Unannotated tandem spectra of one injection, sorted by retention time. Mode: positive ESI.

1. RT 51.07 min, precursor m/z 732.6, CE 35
<451.8, 6>;
<453.3, 9>;
<454.1, 13>;
<491.5, 4>;
<519.2, 8>;
<520.4, 6>;
<552.1, 6>;
<552.7, 6>;
<570.3, 100>;
<588.1, 7>;
<591.5, 6>;
<611.3, 6>;
<612.3, 6>;
<622.3, 9>;
<714.6, 19>

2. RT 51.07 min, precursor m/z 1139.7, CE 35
<1010.5, 4>;
<1081.0, 8>;
<1081.7, 100>;
<1121.6, 40>

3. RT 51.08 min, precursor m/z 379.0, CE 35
<310.1, 42>;
<311.0, 100>

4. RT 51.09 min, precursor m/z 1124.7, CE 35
<994.5, 8>;
<995.6, 7>;
<1065.6, 95>;
<1066.6, 100>;
<1105.7, 22>;
<1106.6, 23>

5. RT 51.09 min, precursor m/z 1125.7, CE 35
<995.7, 6>;
<996.7, 4>;
<1066.6, 100>;
<1067.6, 71>;
<1106.6, 19>;
<1107.6, 21>

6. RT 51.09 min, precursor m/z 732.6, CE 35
<454.1, 4>;
<534.4, 8>;
<552.6, 6>;
<570.4, 100>;
<593.0, 4>;
<611.0, 5>;
<612.2, 8>;
<622.3, 7>;
<714.6, 9>

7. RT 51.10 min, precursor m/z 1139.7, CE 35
<1081.6, 100>;
<1121.6, 35>

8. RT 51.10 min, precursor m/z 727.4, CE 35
<289.3, 14>;
<372.2, 11>;
<387.2, 13>;
<411.0, 14>;
<445.2, 10>;
<449.1, 18>;
<461.4, 13>;
<472.5, 12>;
<483.7, 15>;
<503.5, 30>;
<519.3, 10>;
<525.4, 15>;
<597.5, 23>;
<614.4, 67>;
<615.5, 34>;
<627.3, 27>;
<629.5, 24>;
<653.4, 10>;
<664.1, 13>;
<681.6, 100>;
<708.2, 20>;
<709.6, 16>

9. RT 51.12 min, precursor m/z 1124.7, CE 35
<994.6, 8>;
<995.7, 7>;
<1038.7, 4>;
<1065.6, 100>;
<1066.6, 93>;
<1105.7, 26>;
<1106.7, 21>

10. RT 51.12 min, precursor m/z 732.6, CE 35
<453.7, 4>;
<519.4, 7>;
<552.3, 6>;
<570.3, 100>;
<593.3, 5>;
<612.3, 5>;
<622.4, 5>;
<714.9, 5>

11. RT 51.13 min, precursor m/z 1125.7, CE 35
<995.7, 6>;
<1066.6, 100>;
<1067.6, 51>;
<1106.6, 23>;
<1107.7, 14>

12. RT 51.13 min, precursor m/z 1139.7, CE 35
<1081.6, 100>;
<1121.7, 35>

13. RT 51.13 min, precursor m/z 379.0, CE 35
<310.2, 52>;
<311.0, 100>

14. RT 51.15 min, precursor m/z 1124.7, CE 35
<994.6, 8>;
<995.7, 6>;
<1065.7, 92>;
<1066.6, 100>;
<1096.7, 4>;
<1105.7, 19>;
<1106.7, 24>

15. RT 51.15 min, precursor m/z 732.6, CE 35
<534.7, 4>;
<552.5, 14>;
<570.3, 100>;
<612.4, 5>;
<714.5, 5>

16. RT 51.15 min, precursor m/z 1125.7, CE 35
<995.6, 7>;
<996.6, 6>;
<1066.1, 20>;
<1066.7, 100>;
<1067.6, 82>;
<1096.7, 4>;
<1106.7, 25>;
<1107.6, 23>

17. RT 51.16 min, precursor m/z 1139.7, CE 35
<1081.6, 100>;
<1121.6, 37>

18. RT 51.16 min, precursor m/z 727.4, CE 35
<321.3, 35>;
<449.5, 35>;
<459.2, 23>;
<465.1, 18>;
<480.3, 17>;
<503.4, 19>;
<546.0, 21>;
<552.5, 15>;
<564.8, 19>;
<565.5, 22>;
<595.5, 36>;
<597.5, 37>;
<600.5, 33>;
<610.2, 24>;
<614.6, 85>;
<629.5, 15>;
<657.4, 16>;
<681.6, 41>;
<690.4, 18>;
<691.7, 20>;
<708.9, 100>;
<709.8, 44>

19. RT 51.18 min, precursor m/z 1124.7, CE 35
<994.6, 7>;
<995.6, 7>;
<1065.7, 100>;
<1066.6, 86>;
<1095.7, 4>;
<1105.7, 22>;
<1106.7, 21>

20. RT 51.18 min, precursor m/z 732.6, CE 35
<552.5, 12>;
<570.3, 100>

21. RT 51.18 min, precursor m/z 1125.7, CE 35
<995.7, 7>;
<996.6, 5>;
<1066.6, 100>;
<1067.6, 83>;
<1106.7, 23>;
<1107.7, 22>

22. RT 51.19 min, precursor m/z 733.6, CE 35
<451.4, 4>;
<521.0, 11>;
<553.5, 15>;
<570.7, 26>;
<571.4, 100>;
<593.3, 14>;
<603.5, 5>;
<612.2, 14>;
<613.3, 5>;
<621.3, 6>;
<622.3, 9>;
<653.4, 6>;
<715.7, 10>;
<716.5, 10>

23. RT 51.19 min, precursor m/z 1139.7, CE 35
<1010.5, 4>;
<1081.6, 100>;
<1121.6, 36>

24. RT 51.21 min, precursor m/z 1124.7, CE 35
<994.6, 7>;
<995.6, 9>;
<1065.7, 83>;
<1066.6, 100>;
<1105.7, 18>;
<1106.7, 26>

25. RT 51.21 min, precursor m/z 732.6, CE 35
<552.5, 12>;
<570.4, 100>;
<714.5, 5>

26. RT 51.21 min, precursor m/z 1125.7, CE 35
<995.7, 5>;
<996.7, 6>;
<1066.6, 66>;
<1067.6, 100>;
<1097.7, 4>;
<1106.6, 16>;
<1107.6, 26>

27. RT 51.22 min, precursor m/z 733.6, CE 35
<535.4, 5>;
<553.6, 28>;
<571.3, 100>;
<580.1, 6>;
<612.3, 10>;
<621.8, 4>;
<622.7, 8>;
<623.6, 5>;
<635.6, 7>;
<652.9, 6>;
<686.1, 5>;
<715.6, 5>

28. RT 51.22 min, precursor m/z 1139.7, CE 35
<1081.6, 100>;
<1121.6, 40>

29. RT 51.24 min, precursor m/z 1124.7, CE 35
<994.6, 8>;
<995.7, 7>;
<1037.6, 4>;
<1065.7, 100>;
<1066.6, 84>;
<1105.7, 23>;
<1106.6, 21>

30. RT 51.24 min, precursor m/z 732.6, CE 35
<552.5, 10>;
<570.3, 100>

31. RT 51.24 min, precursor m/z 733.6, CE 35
<552.2, 4>;
<553.5, 14>;
<570.4, 27>;
<571.4, 100>;
<612.2, 12>;
<621.4, 8>;
<622.5, 5>;
<653.5, 6>;
<687.3, 5>;
<701.3, 4>;
<715.6, 17>

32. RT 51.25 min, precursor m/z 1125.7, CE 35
<995.7, 8>;
<996.6, 5>;
<1066.6, 100>;
<1067.6, 84>;
<1106.6, 24>;
<1107.7, 24>

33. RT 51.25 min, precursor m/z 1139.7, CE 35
<1010.7, 4>;
<1081.6, 100>;
<1121.7, 41>

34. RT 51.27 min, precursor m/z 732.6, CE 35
<552.4, 12>;
<570.4, 100>

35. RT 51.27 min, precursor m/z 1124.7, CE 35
<994.7, 5>;
<995.7, 6>;
<1065.7, 65>;
<1066.7, 100>;
<1105.7, 17>;
<1106.7, 24>

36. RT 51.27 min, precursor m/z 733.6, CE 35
<553.5, 6>;
<570.5, 47>;
<571.5, 100>;
<577.5, 6>;
<593.4, 9>;
<612.2, 13>;
<613.4, 5>;
<621.5, 5>;
<622.3, 11>;
<715.2, 10>

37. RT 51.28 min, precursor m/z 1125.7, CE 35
<995.7, 6>;
<996.6, 6>;
<1039.6, 4>;
<1066.6, 97>;
<1067.6, 100>;
<1106.6, 23>;
<1107.7, 27>

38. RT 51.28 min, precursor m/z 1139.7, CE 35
<1081.6, 100>;
<1121.6, 37>

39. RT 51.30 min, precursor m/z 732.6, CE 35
<552.5, 9>;
<570.4, 100>

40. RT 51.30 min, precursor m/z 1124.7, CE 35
<994.6, 8>;
<995.6, 6>;
<1065.7, 100>;
<1066.6, 81>;
<1105.7, 22>;
<1106.7, 21>

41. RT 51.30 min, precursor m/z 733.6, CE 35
<281.4, 6>;
<437.3, 6>;
<451.7, 9>;
<521.3, 4>;
<553.6, 16>;
<570.4, 22>;
<571.4, 100>;
<593.2, 16>;
<612.0, 22>;
<613.5, 4>;
<622.3, 11>;
<635.4, 7>;
<653.3, 7>;
<664.4, 7>;
<673.7, 6>;
<705.5, 4>;
<715.7, 5>;
<716.5, 7>

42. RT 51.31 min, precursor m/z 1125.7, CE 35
<995.6, 8>;
<1038.7, 4>;
<1066.2, 20>;
<1066.8, 100>;
<1067.6, 58>;
<1106.7, 25>;
<1107.7, 16>

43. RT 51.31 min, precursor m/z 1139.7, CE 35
<1010.6, 4>;
<1081.0, 7>;
<1081.6, 100>;
<1121.6, 42>

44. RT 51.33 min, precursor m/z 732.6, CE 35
<552.5, 10>;
<570.4, 100>

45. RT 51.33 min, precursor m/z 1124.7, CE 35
<994.5, 7>;
<995.6, 7>;
<1065.7, 95>;
<1066.7, 100>;
<1105.7, 20>;
<1106.7, 24>

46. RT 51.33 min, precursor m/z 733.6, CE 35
<433.7, 6>;
<451.7, 7>;
<492.2, 4>;
<521.4, 13>;
<548.1, 5>;
<553.4, 18>;
<570.7, 63>;
<571.5, 100>;
<593.4, 12>;
<594.3, 17>;
<612.4, 11>;
<622.3, 14>;
<623.1, 4>;
<635.4, 5>;
<653.4, 8>;
<715.5, 20>;
<716.3, 6>

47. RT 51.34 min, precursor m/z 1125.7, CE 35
<995.7, 6>;
<1066.6, 100>;
<1067.6, 54>;
<1106.6, 24>;
<1107.6, 14>

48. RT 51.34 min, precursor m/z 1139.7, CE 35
<1081.6, 100>;
<1121.6, 38>

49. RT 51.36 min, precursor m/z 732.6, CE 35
<552.4, 11>;
<570.3, 100>

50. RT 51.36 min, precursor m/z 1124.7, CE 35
<994.6, 8>;
<995.6, 8>;
<1065.7, 82>;
<1066.7, 100>;
<1096.7, 4>;
<1105.7, 18>;
<1106.7, 28>

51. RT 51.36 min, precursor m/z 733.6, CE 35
<553.4, 22>;
<570.4, 35>;
<571.4, 100>;
<612.5, 12>;
<621.1, 4>;
<622.3, 9>;
<623.3, 6>;
<711.0, 6>;
<715.3, 6>;
<716.3, 11>

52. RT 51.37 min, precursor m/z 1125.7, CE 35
<995.6, 5>;
<996.6, 5>;
<1065.8, 6>;
<1066.7, 68>;
<1067.7, 100>;
<1106.6, 14>;
<1107.7, 27>

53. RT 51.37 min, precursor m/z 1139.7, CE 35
<1081.6, 100>;
<1121.6, 38>

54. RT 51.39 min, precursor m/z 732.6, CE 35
<552.6, 11>;
<570.4, 100>

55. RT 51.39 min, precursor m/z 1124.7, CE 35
<994.6, 8>;
<995.7, 7>;
<1037.7, 4>;
<1065.7, 100>;
<1066.7, 84>;
<1105.7, 26>;
<1106.7, 20>

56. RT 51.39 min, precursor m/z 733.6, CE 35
<535.3, 4>;
<553.6, 16>;
<570.8, 35>;
<571.5, 100>;
<593.2, 9>;
<612.4, 13>;
<622.3, 10>;
<715.5, 9>

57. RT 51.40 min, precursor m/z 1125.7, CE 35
<995.8, 7>;
<996.7, 6>;
<1066.6, 98>;
<1067.7, 100>;
<1106.6, 21>;
<1107.7, 25>

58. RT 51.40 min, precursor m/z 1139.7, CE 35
<1010.5, 4>;
<1081.1, 9>;
<1081.7, 100>;
<1121.6, 42>

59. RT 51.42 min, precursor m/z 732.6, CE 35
<552.4, 11>;
<570.4, 100>

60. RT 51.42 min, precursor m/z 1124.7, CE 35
<994.6, 9>;
<995.6, 7>;
<1065.7, 100>;
<1066.6, 93>;
<1105.7, 22>;
<1106.7, 21>

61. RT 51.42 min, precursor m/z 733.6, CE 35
<453.3, 5>;
<521.4, 12>;
<553.6, 6>;
<570.6, 36>;
<571.4, 100>;
<593.5, 4>;
<612.0, 4>;
<621.6, 17>;
<622.5, 7>;
<653.6, 4>;
<664.6, 5>;
<687.4, 6>;
<715.5, 19>

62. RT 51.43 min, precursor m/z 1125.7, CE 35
<995.7, 8>;
<996.6, 5>;
<1066.2, 25>;
<1066.8, 100>;
<1067.6, 77>;
<1096.6, 4>;
<1106.6, 30>;
<1107.7, 21>

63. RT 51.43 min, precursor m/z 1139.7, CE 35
<1010.6, 5>;
<1081.5, 100>;
<1121.6, 40>

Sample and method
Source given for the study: Brassica oleracea var. capitata
Acquired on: LTQ-FT (Thermo Fisher Scientific)
This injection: organism: Brassica oleracea var. capitata; cultivar: YR Seisyun; treatment: 6t compost; tissue: leaf
Dataset: Effect of compost for cabbage metabolites
